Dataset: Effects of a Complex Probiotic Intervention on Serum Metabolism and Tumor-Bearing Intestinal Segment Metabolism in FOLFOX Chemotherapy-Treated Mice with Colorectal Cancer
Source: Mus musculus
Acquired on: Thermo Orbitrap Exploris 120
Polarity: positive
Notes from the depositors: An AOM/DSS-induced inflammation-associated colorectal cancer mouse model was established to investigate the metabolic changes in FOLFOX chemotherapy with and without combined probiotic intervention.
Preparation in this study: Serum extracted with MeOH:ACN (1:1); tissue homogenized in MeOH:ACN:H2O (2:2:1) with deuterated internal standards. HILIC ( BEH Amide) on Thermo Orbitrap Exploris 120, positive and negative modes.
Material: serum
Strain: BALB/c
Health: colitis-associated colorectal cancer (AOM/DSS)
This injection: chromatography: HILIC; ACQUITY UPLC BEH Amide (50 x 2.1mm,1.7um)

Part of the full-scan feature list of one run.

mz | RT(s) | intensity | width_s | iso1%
241.130 | 241 | 2.9e6 | 4 | 11
245.113 | 241 | 2.5e5 | 3 | -
137.107 | 241 | 1.1e5 | 20 | -
261.145 | 241 | 1.7e6 | 3 | -
213.124 | 241 | 6.5e5 | 7 | 9
314.124 | 241 | 3.3e5 | 4 | 15
144.928 | 241 | 1.1e5 | 18 | -
429.211 | 241 | 8.1e4 | 19 | -
246.145 | 242 | 4.6e5 | 3 | -
286.140 | 242 | 2.7e5 | 4 | -
250.178 | 242 | 1.6e5 | 19 | -
301.141 | 242 | 1.1e5 | 19 | -
246.156 | 242 | 8.4e4 | 4 | -
252.157 | 242 | 6.4e4 | 19 | -
316.189 | 242 | 6.3e4 | 14 | -
207.098 | 243 | 1.7e5 | 6 | -
266.173 | 243 | 1.1e5 | 19 | -
227.114 | 244 | 5.4e5 | 4 | -
281.049 | 244 | 1.5e5 | 19 | -
107.967 | 244 | 9.5e4 | 19 | -
249.096 | 244 | 9.4e4 | 3 | -
229.119 | 245 | 1.8e6 | 5 | 12
245.125 | 245 | 8.8e4 | 5 | -
157.072 | 245 | 7.8e4 | 8 | -
253.203 | 245 | 6.5e4 | 8 | -
122.081 | 246 | 5.7e5 | 16 | -
174.135 | 246 | 2.5e5 | 3 | -
275.135 | 246 | 1.4e5 | 3 | -
174.099 | 246 | 1.0e5 | 8 | -
156.077 | 246 | 2.6e6 | 16 | 6
110.071 | 246 | 2.3e5 | 11 | -
231.098 | 246 | 1.8e5 | 6 | -
289.151 | 246 | 1.0e5 | 3 | -
205.082 | 247 | 1.5e6 | 5 | 8
295.096 | 247 | 2.6e5 | 5 | -
332.157 | 247 | 2.5e5 | 2 | -
249.108 | 247 | 2.3e5 | 10 | -
188.055 | 247 | 1.7e5 | 5 | -
142.939 | 248 | 7.7e5 | 5 | -
144.982 | 248 | 6.6e5 | 53 | 4
133.061 | 248 | 5.9e5 | 6 | -
310.176 | 248 | 4.4e5 | 5 | 15
134.045 | 248 | 3.0e5 | 6 | -
158.913 | 248 | 1.9e5 | 5 | -
226.180 | 248 | 1.3e5 | 99 | -
220.916 | 248 | 1.3e5 | 4 | -
88.039 | 248 | 1.1e5 | 15 | -
191.066 | 248 | 9.8e4 | 5 | -
240.906 | 248 | 9.1e4 | 4 | -
218.975 | 248 | 7.8e4 | 4 | -
169.076 | 248 | 6.0e4 | 11 | -
128.071 | 249 | 2.3e6 | 26 | 6
333.140 | 249 | 1.5e6 | 3 | -
262.888 | 249 | 5.2e5 | 5 | -
144.066 | 249 | 3.3e5 | 45 | -
278.862 | 249 | 2.8e5 | 5 | -
242.079 | 249 | 2.4e5 | 5 | -
288.253 | 249 | 2.4e5 | 5 | 18
215.082 | 249 | 1.4e5 | 6 | -
244.191 | 249 | 1.1e5 | 94 | -
212.165 | 249 | 8.2e4 | 82 | -
407.229 | 249 | 6.4e4 | 48 | -
294.836 | 249 | 6.1e4 | 4 | -
84.044 | 249 | 1.2e6 | 5 | 4
226.084 | 249 | 8.5e5 | 5 | 7
293.098 | 249 | 3.6e5 | 3 | 15
298.101 | 249 | 3.3e5 | 5 | -
309.129 | 249 | 3.3e5 | 5 | 21
166.053 | 249 | 2.9e5 | 7 | -
382.837 | 249 | 2.8e5 | 5 | -
213.066 | 249 | 2.8e5 | 54 | -
262.103 | 249 | 2.4e5 | 3 | -
398.812 | 249 | 2.2e5 | 5 | -
336.087 | 249 | 2.0e5 | 5 | -
164.046 | 249 | 1.7e5 | 5 | -
259.093 | 249 | 1.7e5 | 4 | -
202.071 | 249 | 1.3e5 | 5 | -
148.074 | 249 | 1.1e5 | 7 | -
175.072 | 249 | 1.1e5 | 8 | -
213.087 | 249 | 1.1e5 | 3 | -
518.761 | 249 | 1.1e5 | 5 | -
155.046 | 249 | 9.8e4 | 31 | -
502.787 | 249 | 8.3e4 | 5 | -
496.340 | 249 | 7.9e4 | 6 | -
418.050 | 249 | 7.4e4 | 3 | -
185.071 | 249 | 6.4e4 | 63 | -
89.035 | 249 | 6.1e4 | 9 | -
305.146 | 250 | 1.2e6 | 3 | 11
235.093 | 250 | 8.4e5 | 4 | 8
132.066 | 250 | 2.9e5 | 8 | -
166.086 | 250 | 1.4e5 | 71 | -
284.870 | 250 | 1.3e5 | 5 | -
150.058 | 250 | 1.3e5 | 18 | -
300.844 | 250 | 1.2e5 | 5 | -
182.081 | 250 | 9.5e4 | 51 | -
142.061 | 250 | 8.5e4 | 13 | -
288.119 | 250 | 8.0e4 | 3 | -
404.819 | 250 | 7.4e4 | 4 | -
408.180 | 250 | 7.1e4 | 99 | -
218.092 | 250 | 5.9e4 | 13 | -
